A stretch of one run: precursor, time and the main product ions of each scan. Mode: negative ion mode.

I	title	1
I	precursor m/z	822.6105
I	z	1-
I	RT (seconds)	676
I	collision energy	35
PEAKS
97.9899,360
152.8909,539
186.1847,714
212.1531,699
213.9948,814
257.8086,712
270.8662,680
299.2747,692
664.8033,1000
$$$$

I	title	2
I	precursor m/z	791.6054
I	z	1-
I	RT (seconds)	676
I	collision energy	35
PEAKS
160.0744,44
187.0964,43
238.1784,44
409.8477,47
627.5190,285
655.5494,1000
699.5591,114
729.5664,85
745.4027,118
745.5992,634
$$$$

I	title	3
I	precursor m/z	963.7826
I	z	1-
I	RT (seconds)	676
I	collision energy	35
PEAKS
192.0711,669
196.0979,644
207.8951,714
208.0006,820
218.2272,759
218.7614,756
350.2879,871
396.8137,814
476.1074,853
879.6602,1000
$$$$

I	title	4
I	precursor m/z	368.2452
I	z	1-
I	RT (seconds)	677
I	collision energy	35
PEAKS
72.1018,317
113.1191,318
224.0759,744
261.7589,399
296.0972,762
324.0911,1000
357.3659,458
$$$$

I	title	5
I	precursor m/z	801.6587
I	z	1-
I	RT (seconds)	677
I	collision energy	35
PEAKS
153.0565,686
214.8185,704
227.2012,800
261.1750,774
311.7439,831
362.1799,895
419.2126,879
563.2969,934
627.1542,973
649.1128,1000
$$$$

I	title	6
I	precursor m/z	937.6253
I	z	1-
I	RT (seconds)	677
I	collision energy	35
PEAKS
331.6958,46
383.7364,46
654.9634,52
665.0276,51
716.9588,59
760.5221,69
802.5735,56
868.7336,49
892.6219,1000
920.3680,50
$$$$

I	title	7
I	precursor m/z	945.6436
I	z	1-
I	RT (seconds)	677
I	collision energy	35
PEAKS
112.9849,1000
170.1127,450
414.4245,415
444.9243,428
477.4989,435
478.8052,567
778.5404,714
779.4642,443
820.5821,833
853.1793,449
$$$$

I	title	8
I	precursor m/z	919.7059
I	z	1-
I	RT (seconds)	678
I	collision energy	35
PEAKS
100.9327,12
158.9741,25
610.5093,33
628.5192,24
741.6044,204
742.6066,1000
760.6139,12
794.5584,13
806.7848,12
874.7026,432
$$$$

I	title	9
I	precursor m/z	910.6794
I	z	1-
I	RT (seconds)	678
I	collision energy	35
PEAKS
93.0408,444
142.8904,656
143.0122,777
184.1012,721
231.2479,893
284.9386,837
298.2535,1000
768.0152,995
$$$$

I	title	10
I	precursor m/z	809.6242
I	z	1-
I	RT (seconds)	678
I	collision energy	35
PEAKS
334.9762,150
368.3772,149
374.9326,165
407.2953,162
409.0711,154
457.1694,156
629.5211,871
630.5230,568
631.5228,919
763.6177,1000
$$$$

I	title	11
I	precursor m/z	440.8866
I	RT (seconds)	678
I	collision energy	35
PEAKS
77.9008,79
146.9604,262
174.9551,1000
189.0164,86
196.8459,80
227.8773,103
304.9121,841
367.9962,91
398.2459,83
411.4027,84
$$$$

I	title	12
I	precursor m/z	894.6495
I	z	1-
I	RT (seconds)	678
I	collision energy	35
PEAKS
121.9712,638
150.0053,679
176.8019,702
204.2237,861
286.0968,712
315.2372,875
342.1687,938
381.3632,842
780.8913,938
782.2958,1000
$$$$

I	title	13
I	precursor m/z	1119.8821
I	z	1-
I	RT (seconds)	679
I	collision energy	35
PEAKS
372.9440,53
393.3007,53
429.0953,55
652.4598,58
671.0137,79
789.0759,57
822.4433,67
941.7801,1000
953.2596,56
1055.8717,61
$$$$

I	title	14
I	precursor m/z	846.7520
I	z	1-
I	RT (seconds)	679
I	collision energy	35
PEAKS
95.0482,119
96.9428,102
127.0975,139
138.9487,169
188.0463,182
192.0361,196
281.2468,1000
456.1103,206
741.2412,213
784.4648,280
$$$$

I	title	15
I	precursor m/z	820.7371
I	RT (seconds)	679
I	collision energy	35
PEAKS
120.0191,632
128.9683,596
145.9698,680
167.2125,655
216.0954,747
248.8958,805
282.8059,790
393.2825,934
410.9233,837
774.6312,1000
$$$$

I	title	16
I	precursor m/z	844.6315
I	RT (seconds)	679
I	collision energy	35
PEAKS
203.1732,500
276.1182,623
278.7080,591
315.8375,671
365.9417,738
391.0273,621
497.4912,797
522.8796,720
627.5164,1000
739.7888,751
$$$$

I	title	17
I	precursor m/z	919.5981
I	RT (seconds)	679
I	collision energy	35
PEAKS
100.9329,21
609.5074,39
627.5178,19
711.5555,11
741.6046,1000
759.6147,18
873.7004,333
$$$$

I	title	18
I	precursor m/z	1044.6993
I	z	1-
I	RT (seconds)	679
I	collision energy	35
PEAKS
148.9675,97
172.9894,99
233.1859,101
439.3303,105
461.4945,104
647.3395,122
776.5463,548
866.5964,1000
903.8220,109
908.6417,810
$$$$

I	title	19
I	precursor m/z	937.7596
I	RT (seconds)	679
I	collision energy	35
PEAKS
151.8604,27
193.1134,30
276.3009,27
305.0292,29
743.4937,42
759.5253,126
801.5739,70
815.9388,31
875.5889,41
891.6196,1000
$$$$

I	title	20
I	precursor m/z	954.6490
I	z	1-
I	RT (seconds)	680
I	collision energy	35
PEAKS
687.4805,33
759.5186,41
761.5011,44
776.5465,33
777.5411,351
802.5726,40
819.5805,260
849.5744,39
891.6258,70
909.6453,1000
$$$$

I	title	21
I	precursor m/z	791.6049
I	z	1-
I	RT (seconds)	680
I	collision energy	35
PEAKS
338.1955,61
464.9036,58
609.5050,66
627.5179,322
655.5494,1000
695.4568,57
699.5537,105
701.5424,65
745.3961,89
745.5996,728
$$$$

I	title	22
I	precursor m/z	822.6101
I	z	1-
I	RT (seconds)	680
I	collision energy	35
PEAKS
141.9025,609
220.7842,683
253.8997,790
280.9130,695
352.4313,719
413.8008,699
503.0218,832
536.9035,745
603.9494,1000
640.7455,884
$$$$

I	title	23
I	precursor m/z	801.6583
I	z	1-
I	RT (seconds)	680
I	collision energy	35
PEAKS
193.1414,803
229.1890,833
242.0500,928
332.8022,833
384.3516,819
399.7140,968
434.3781,833
490.6744,1000
583.4675,902
779.0475,919
$$$$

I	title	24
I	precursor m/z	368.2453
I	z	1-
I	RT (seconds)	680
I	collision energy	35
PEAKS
63.9063,261
183.0493,260
224.0760,502
268.0648,387
296.0962,303
324.0918,1000
330.1717,251
$$$$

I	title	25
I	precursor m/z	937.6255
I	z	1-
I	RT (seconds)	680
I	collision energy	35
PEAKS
106.9672,36
136.8870,38
202.2223,52
459.3227,61
528.7032,57
576.7302,57
760.5273,143
892.6217,1000
$$$$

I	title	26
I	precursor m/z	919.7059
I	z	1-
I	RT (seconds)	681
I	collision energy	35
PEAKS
100.9330,15
115.9199,12
158.9745,23
609.5067,20
610.5112,30
628.5208,16
741.6038,211
742.6065,1000
760.6171,16
874.7023,425
$$$$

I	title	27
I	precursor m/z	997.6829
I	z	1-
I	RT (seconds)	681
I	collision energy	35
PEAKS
246.8244,119
257.2169,118
258.0574,113
332.7669,112
417.9853,123
557.2157,119
643.7584,135
819.5849,195
820.5839,1000
892.6185,219
$$$$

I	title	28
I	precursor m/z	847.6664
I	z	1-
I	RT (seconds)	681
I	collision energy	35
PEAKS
98.1057,49
120.9483,67
122.0594,82
163.1349,90
225.1617,94
253.2302,102
281.2478,114
627.5180,672
669.5657,1000
801.6617,630
$$$$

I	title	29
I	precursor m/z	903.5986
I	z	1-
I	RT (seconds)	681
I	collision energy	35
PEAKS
112.9848,1000
136.9191,216
277.3146,257
349.3566,274
407.9381,252
455.3958,268
511.5852,277
604.0283,322
630.6584,276
$$$$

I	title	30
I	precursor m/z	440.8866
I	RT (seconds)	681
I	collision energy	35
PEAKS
75.1007,111
146.9604,300
155.0431,112
174.9551,1000
257.9398,111
304.9122,828
383.2906,110
433.4560,113
$$$$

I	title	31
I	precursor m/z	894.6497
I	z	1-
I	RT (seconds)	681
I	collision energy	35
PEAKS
93.9845,492
113.9839,613
122.1480,755
147.9452,621
149.8147,654
167.8561,753
196.2306,719
318.8453,811
499.7982,922
870.2477,1000
$$$$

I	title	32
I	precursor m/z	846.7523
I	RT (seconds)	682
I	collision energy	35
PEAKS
135.0912,434
143.0198,499
166.9434,582
205.2616,656
281.2473,1000
329.1012,710
447.3439,694
456.6770,621
527.8499,688
753.3468,648
$$$$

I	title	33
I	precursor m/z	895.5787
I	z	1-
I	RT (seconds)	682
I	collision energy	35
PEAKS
269.0593,122
279.1758,130
427.7829,152
715.2024,140
715.6694,133
759.5251,153
791.2238,139
807.7166,157
849.5743,1000
880.3180,162
$$$$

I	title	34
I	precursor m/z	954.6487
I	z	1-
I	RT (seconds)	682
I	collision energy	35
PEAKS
101.0746,30
121.9764,29
226.2388,29
542.5106,30
570.0809,30
759.5290,35
761.5054,45
777.5433,472
819.5801,234
909.6452,1000
$$$$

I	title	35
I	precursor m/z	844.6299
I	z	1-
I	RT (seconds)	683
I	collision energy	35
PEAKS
222.1947,530
339.9915,562
450.0387,542
454.7761,555
463.8707,581
555.9598,569
627.5194,812
672.3387,617
759.6148,1000
816.5379,528
$$$$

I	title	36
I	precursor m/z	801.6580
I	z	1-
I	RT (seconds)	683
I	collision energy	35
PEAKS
135.8979,751
147.8367,691
176.0185,809
382.3652,898
517.6575,990
524.4291,825
548.3727,995
581.1730,821
728.3417,1000
739.5330,893
$$$$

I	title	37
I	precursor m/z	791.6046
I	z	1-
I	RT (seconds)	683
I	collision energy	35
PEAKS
179.8172,65
210.1689,62
468.5013,64
594.9066,83
602.8828,78
627.5178,407
655.5494,1000
699.5585,118
701.5337,103
745.5995,744
$$$$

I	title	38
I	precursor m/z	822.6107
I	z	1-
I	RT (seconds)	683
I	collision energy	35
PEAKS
108.9059,127
110.0463,162
150.9175,176
161.9003,181
253.8786,213
289.3507,228
367.1151,237
417.2274,244
598.2470,236
777.5336,1000
$$$$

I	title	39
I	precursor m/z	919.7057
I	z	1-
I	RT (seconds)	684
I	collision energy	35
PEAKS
294.0181,11
525.9286,12
610.5101,30
627.5182,17
628.5186,16
741.6033,210
742.6060,1000
760.6117,15
874.7020,373
874.7989,18
$$$$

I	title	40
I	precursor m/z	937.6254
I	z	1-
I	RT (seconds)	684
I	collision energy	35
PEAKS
122.0035,50
192.9198,53
217.2681,48
365.7538,67
423.4895,51
486.8509,50
507.7321,54
634.2261,70
760.5255,95
892.6216,1000
$$$$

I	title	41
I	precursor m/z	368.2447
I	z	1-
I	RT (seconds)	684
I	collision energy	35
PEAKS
81.0856,343
166.9012,376
224.0754,616
259.7225,355
281.7577,385
296.0976,604
304.9649,401
318.1691,407
324.0914,1000
$$$$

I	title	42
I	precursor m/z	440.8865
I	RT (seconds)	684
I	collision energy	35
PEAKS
122.1164,103
143.1754,82
146.9604,219
174.9551,1000
181.1090,99
201.2482,85
234.2053,85
275.6959,91
288.3558,85
304.9125,794
$$$$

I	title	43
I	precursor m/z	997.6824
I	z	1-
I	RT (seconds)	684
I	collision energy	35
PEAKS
150.0082,85
159.8307,79
190.2221,134
220.1055,114
402.1389,111
474.8941,123
687.4844,226
742.1116,123
819.5811,1000
891.6219,157
$$$$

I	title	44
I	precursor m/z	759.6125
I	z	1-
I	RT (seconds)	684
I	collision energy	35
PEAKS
112.9850,308
177.0631,240
249.1295,281
267.0704,220
364.4151,307
592.1526,267
627.5200,1000
631.7745,267
664.4703,304
759.6145,445
$$$$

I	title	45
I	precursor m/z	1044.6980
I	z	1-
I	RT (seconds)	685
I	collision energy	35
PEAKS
122.0939,215
126.0912,149
164.8763,153
426.7096,161
776.5467,566
798.6833,170
866.5977,902
895.1633,255
908.6439,1000
1035.0562,245
$$$$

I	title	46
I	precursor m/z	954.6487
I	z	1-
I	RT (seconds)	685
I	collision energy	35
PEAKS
358.8477,41
416.1603,38
420.8465,39
671.8879,40
687.4784,45
712.5107,38
777.5425,404
819.5808,194
891.6327,42
909.6458,1000
$$$$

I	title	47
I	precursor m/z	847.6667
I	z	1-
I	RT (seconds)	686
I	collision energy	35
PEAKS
317.3714,132
341.0363,129
445.3866,132
553.1058,121
627.5187,650
662.7778,139
669.5658,1000
692.8336,122
741.6024,140
801.6619,584
$$$$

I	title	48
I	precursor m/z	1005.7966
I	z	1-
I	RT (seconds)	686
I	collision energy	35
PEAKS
115.9855,34
120.9742,37
192.9746,46
227.0914,45
236.1391,46
505.6184,48
660.1241,62
941.7795,1000
$$$$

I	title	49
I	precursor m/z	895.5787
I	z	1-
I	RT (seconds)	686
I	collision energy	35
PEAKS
134.8540,103
136.8523,106
142.0593,97
161.9132,129
165.8707,115
221.9967,133
318.8691,144
759.5237,175
839.8207,139
849.5738,1000
$$$$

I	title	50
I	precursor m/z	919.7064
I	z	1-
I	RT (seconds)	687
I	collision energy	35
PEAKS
122.0049,11
370.4003,10
487.3086,14
609.5085,22
610.5106,40
628.5217,17
662.4297,11
741.6049,234
742.6068,1000
874.7028,464
$$$$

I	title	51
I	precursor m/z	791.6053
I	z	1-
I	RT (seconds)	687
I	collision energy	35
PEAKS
94.9697,41
95.1079,45
103.0343,47
220.1856,77
627.5167,390
655.5495,1000
699.5603,118
745.3990,131
745.6003,677
$$$$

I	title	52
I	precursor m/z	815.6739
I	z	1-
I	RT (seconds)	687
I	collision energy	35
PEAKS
122.0115,874
140.0213,796
418.0710,1000
518.2094,800
807.8017,999
$$$$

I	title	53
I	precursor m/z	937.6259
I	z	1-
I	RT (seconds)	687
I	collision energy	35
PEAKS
293.7039,62
377.0856,62
400.2200,65
482.5768,66
675.8685,63
734.7918,81
760.5215,117
802.5701,102
876.5876,115
892.6219,1000
$$$$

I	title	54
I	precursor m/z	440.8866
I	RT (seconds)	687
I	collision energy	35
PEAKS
93.1142,86
120.9401,77
146.9603,411
174.9552,1000
265.2080,82
293.1096,86
304.9124,734
371.3377,94
$$$$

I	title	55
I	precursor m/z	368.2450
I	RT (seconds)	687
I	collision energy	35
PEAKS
109.8543,407
114.9224,418
147.8469,394
179.2134,407
192.7983,471
199.0452,431
224.0754,871
259.1521,432
296.0982,468
324.0909,1000
$$$$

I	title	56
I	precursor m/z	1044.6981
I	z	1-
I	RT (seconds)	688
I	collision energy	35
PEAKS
148.9941,112
156.9542,116
473.3918,151
475.1892,138
761.5204,159
776.5453,584
783.0090,173
866.5956,931
908.6437,1000
971.2185,164
$$$$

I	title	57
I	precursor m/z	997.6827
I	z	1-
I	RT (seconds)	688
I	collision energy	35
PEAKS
199.1294,128
249.7758,146
274.3318,150
365.2503,149
391.1483,143
473.9398,143
687.4825,226
694.6282,147
819.5822,1000
941.5218,174
$$$$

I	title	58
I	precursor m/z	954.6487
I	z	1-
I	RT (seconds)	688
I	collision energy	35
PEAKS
251.2816,43
384.1121,38
519.8023,36
573.4671,37
777.5437,297
819.5800,152
887.5257,42
891.6274,40
909.6449,1000
929.4067,39
$$$$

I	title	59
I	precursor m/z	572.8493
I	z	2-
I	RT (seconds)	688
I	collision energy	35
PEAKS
164.9263,282
173.4032,1000
174.9547,274
232.9130,271
242.9416,158
300.9006,320
368.8884,234
480.2915,142
526.3339,207
1070.4335,137
$$$$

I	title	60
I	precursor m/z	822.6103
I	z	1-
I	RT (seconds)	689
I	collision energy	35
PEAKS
161.9405,754
237.9828,840
287.0663,835
306.8427,714
342.9995,821
396.1008,830
449.5523,841
490.6810,859
498.5564,773
594.0572,1000
$$$$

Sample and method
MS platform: Obitrap ID-X Tribrid
Method: HILIC, negative ESI, metabolomics
Run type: pooled QC
Run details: material: Bone
Data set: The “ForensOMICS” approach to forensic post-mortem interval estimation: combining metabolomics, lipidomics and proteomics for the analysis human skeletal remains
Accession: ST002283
